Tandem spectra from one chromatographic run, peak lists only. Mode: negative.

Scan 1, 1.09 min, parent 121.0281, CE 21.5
high: 121.028
low: 70.931

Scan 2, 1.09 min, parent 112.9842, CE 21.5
high: 68.994
low: 112.984

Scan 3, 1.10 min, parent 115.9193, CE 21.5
high: 115.919
mid: 99.924

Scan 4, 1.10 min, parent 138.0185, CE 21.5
high: 138.018
mid: 108.020

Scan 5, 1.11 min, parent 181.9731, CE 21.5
high: 150.001, 181.973
mid: 134.006
low: 112.984, 122.006, 139.111

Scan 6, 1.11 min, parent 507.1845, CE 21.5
high: 112.984
low: 68.994

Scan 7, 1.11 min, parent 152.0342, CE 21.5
high: 152.034
low: 74.006, 91.930, 92.927, 93.945, 108.987, 122.036, 125.096, 137.019

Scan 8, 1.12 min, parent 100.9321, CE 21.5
high: 100.932
low: 83.929

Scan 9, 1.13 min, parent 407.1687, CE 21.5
high: 112.984
low: 68.994, 99.924

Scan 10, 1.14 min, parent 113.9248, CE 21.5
high: 113.925
mid: 68.994, 69.998, 97.930

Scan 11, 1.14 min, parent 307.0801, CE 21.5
high: 112.984
mid: 193.086, 219.175
low: 68.994, 220.146, 235.170, 263.165, 263.202, 289.181

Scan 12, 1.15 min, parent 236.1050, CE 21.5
high: 236.105
low: 192.115, 218.094, 221.150

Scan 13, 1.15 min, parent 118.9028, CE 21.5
high: 100.924
mid: 84.011, 99.924, 101.923, 115.886, 118.903

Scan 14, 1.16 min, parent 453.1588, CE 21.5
high: 158.974
mid: 100.932, 115.919

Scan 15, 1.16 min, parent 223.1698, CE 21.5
high: 223.169
mid: 166.062, 195.138
low: 69.052, 69.056, 162.892, 179.143

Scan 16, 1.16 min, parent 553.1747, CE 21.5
high: 158.974
mid: 100.932, 115.919
low: 259.155, 267.161, 293.176

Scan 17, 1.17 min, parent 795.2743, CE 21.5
high: 115.919, 158.974
mid: 100.932

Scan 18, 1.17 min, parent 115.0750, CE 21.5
high: 99.924, 115.075
mid: 99.043
low: 68.994, 71.049, 97.930

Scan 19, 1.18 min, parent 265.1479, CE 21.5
high: 265.148
low: 96.958

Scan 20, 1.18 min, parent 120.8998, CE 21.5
high: 121.028
low: 120.900, 120.987, 121.073

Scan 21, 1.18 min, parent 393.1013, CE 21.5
high: 393.101
mid: 171.946
low: 99.924, 100.924, 100.932, 115.919, 116.927, 156.922, 172.954, 175.024, 320.072, 321.076, 336.031, 337.039, 375.090

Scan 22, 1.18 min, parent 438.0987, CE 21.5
high: 115.919, 144.922, 393.101
mid: 70.063, 99.924, 100.932, 116.927, 171.946, 358.088
low: 145.930, 320.073

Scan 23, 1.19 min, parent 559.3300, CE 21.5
high: 265.148

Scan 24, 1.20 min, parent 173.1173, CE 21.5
high: 173.117
mid: 59.012, 111.080, 127.111, 129.878
low: 57.033, 71.012, 73.028, 90.060, 99.007, 99.925, 100.932, 115.919, 116.927, 128.115, 129.091, 136.862, 136.891, 142.997, 155.070, 155.106, 171.101

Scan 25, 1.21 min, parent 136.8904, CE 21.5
high: 136.890
low: 93.033

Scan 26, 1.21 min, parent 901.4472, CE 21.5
high: 265.148

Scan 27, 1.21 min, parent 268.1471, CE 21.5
high: 224.173, 268.148
mid: 141.091, 142.094
low: 59.012, 101.059, 211.092, 223.135, 223.169

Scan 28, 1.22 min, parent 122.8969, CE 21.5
high: 95.012
mid: 66.957

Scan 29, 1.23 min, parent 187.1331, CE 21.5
high: 187.133
mid: 125.096, 141.127
low: 59.012, 87.044, 101.059, 113.925, 126.099, 129.054, 142.130, 142.897, 143.107, 143.898, 157.122, 158.892, 159.893, 169.086, 169.122

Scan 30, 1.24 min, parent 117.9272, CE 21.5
high: 117.927
mid: 99.924, 100.924
low: 70.972, 101.922

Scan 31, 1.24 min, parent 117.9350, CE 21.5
high: 99.924
mid: 100.924
low: 70.887, 70.892, 101.923

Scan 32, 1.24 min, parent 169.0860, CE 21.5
high: 125.096
mid: 134.894, 169.086
low: 134.864

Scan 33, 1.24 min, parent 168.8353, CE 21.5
high: 125.096, 168.835
low: 69.966, 69.971, 134.864, 134.893

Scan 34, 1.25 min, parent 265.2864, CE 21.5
high: 69.692
mid: 96.958

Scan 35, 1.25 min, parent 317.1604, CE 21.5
high: 167.833
mid: 115.075, 157.086, 168.835, 271.155
low: 101.059, 105.039, 131.937, 155.070, 272.773, 273.185

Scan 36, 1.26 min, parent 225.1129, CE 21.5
high: 179.107
mid: 181.159
low: 225.113

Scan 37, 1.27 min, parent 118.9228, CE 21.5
high: 118.923
low: 65.089, 80.006

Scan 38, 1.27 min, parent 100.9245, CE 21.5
high: 100.932
mid: 99.924, 100.925
low: 100.898, 100.962, 101.059

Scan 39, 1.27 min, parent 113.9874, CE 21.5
high: 68.994, 69.998
mid: 97.930, 113.987

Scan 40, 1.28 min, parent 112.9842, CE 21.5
high: 68.994
low: 112.984

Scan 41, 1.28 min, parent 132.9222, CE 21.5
high: 115.919
mid: 132.922
low: 100.932, 116.920

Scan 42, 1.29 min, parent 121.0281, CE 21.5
high: 121.028
low: 108.020

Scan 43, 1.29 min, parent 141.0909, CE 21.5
high: 141.091
low: 99.080, 106.925

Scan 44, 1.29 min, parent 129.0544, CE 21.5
high: 99.924, 129.054
mid: 84.984, 85.028, 101.023

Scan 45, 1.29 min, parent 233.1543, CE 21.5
high: 233.154
low: 61.994, 83.049, 99.007, 109.000, 111.008, 129.018, 160.971, 187.134, 188.942, 206.035, 224.133

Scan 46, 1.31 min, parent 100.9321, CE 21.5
high: 100.932
mid: 99.924, 100.925
low: 100.898, 101.023, 101.059

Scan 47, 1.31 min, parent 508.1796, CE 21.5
high: 112.984
low: 68.994

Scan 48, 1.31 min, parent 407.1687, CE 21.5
high: 112.984
low: 68.994, 70.406

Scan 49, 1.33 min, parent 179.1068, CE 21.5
high: 179.107
low: 179.029, 179.074, 179.081, 179.140

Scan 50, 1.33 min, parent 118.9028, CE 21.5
high: 100.924, 101.922
mid: 88.015, 99.924

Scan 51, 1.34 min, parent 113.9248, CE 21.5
high: 113.925
mid: 68.994, 69.998
low: 71.089, 97.930

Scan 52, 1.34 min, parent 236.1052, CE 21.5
high: 236.105
low: 70.984, 103.919, 176.024, 178.041, 192.115, 218.095

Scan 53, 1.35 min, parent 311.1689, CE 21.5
high: 311.168
mid: 171.102, 293.212
low: 116.924, 129.013, 139.111, 185.117, 201.112, 211.135, 220.179, 223.207, 265.147, 267.196, 275.202

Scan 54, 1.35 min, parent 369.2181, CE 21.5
high: 112.984
low: 83.884, 111.076, 205.191, 295.182

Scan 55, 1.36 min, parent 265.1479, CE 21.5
high: 265.148
low: 96.958

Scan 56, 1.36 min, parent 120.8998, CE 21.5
high: 69.053

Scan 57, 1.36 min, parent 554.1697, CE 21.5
high: 158.974
mid: 100.932, 115.919

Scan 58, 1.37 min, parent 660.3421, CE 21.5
high: 265.148

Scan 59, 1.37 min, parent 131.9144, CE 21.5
high: 115.919
low: 99.924, 100.932

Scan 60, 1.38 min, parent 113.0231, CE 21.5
high: 68.994

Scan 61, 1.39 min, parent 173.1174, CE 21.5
high: 111.080, 116.927, 173.117
mid: 59.012, 99.924, 100.932, 115.919, 127.112, 129.091, 129.878
low: 57.033, 69.033, 71.012, 99.007, 101.940, 111.007, 112.084, 129.935, 142.998, 147.946, 155.070, 155.106

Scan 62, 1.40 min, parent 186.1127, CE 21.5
high: 125.096, 186.113
low: 99.924, 127.888, 139.888, 141.127, 141.903, 142.094, 142.897, 158.891, 169.086

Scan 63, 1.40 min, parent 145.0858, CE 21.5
high: 100.932, 115.919
mid: 116.919
low: 69.888, 83.049, 99.924, 101.933, 116.927

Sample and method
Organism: Solanum lycopersicum
MS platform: Thermo Q Exactive Plus Orbitrap
Preparation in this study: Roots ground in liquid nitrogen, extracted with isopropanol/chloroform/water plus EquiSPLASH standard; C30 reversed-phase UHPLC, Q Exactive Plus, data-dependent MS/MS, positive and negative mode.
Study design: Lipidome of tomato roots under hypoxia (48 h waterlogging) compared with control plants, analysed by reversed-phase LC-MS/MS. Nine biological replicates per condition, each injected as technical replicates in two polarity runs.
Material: roots
Extract: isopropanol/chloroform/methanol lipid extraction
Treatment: hypoxia (48 h waterlogging)
Strain: Moneymaker
Method: C30 reversed phase, negative mode
Study: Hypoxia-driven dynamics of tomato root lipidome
